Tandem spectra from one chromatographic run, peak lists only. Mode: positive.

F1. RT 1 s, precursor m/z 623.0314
331.9541   12, 393.9707   22, 413.9764   14, 415.9718   13, 455.9874   18, 475.9932   22, 477.9894   37, 540.0060   95, 558.0165   33, 623.0321   100

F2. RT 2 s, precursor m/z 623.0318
331.9543   12, 393.9703   22, 413.9773   14, 415.9724   14, 455.9876   20, 475.9936   22, 477.9897   38, 540.0066   100, 558.0170   33, 623.0321   99

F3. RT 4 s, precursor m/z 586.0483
125.9925   7, 332.9471   7, 371.9628   8, 391.9749   14, 393.9688   12, 455.9870   24, 475.9874   20, 494.0042   9, 558.0186   100, 559.0216   16

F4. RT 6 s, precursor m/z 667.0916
152.0556   12, 331.9524   3, 477.9891   3, 540.0043   5, 557.9994   4, 622.0290   100, 623.0292   11, 624.0361   4

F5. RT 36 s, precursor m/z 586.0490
198.0731   5, 351.0080   9, 413.9863   9, 455.9967   6, 475.9804   7, 476.0047   10, 493.9937   14, 558.0199   100, 559.0146   8, 586.0471   12

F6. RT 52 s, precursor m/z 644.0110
158.9653   8, 191.0757   100, 207.0502   16, 219.0815   35, 226.9517   42, 242.9272   11, 259.0661   8, 327.0498   15, 359.1614   14, 644.0089   31

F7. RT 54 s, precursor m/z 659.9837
158.9617   13, 191.0757   100, 207.0502   23, 219.0819   67, 226.9507   44, 235.0531   10, 242.9248   24, 327.0502   26, 355.0599   9, 362.9240   8

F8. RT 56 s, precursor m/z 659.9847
158.9653   10, 174.9363   10, 191.0766   43, 207.0497   23, 219.0827   100, 226.9516   55, 235.0563   23, 242.9242   40, 327.0528   17, 355.0544   13

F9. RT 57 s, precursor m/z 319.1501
137.0699   13, 139.0856   17, 200.1152   20, 211.1075   7, 227.1384   17, 228.1105   31, 229.1178   100, 230.1225   14, 317.1719   8, 319.1515   82

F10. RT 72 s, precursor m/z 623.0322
393.9697   15, 413.9762   13, 415.9715   12, 455.9856   16, 475.9924   18, 477.9881   33, 540.0052   93, 541.0072   10, 558.0162   27, 623.0315   100

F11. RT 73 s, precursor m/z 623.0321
331.9532   11, 393.9695   20, 413.9772   12, 415.9719   13, 455.9854   16, 475.9932   22, 477.9890   37, 540.0054   100, 558.0167   32, 623.0313   98

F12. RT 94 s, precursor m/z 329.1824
110.0707   100, 129.1011   9, 181.1076   7, 187.0697   7, 209.1027   13, 227.1128   54, 228.1151   7, 230.1126   17, 241.1171   7, 298.1380   10

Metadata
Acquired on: maXis
Preparation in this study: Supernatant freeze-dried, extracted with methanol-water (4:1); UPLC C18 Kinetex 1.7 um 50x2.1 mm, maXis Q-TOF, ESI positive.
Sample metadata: run type: medium control; medium: BHI broth, anaerobic; time: day 10; extract: methanol-water (4:1)
Title: C.acnes and S.aureus BHI coculture
MassIVE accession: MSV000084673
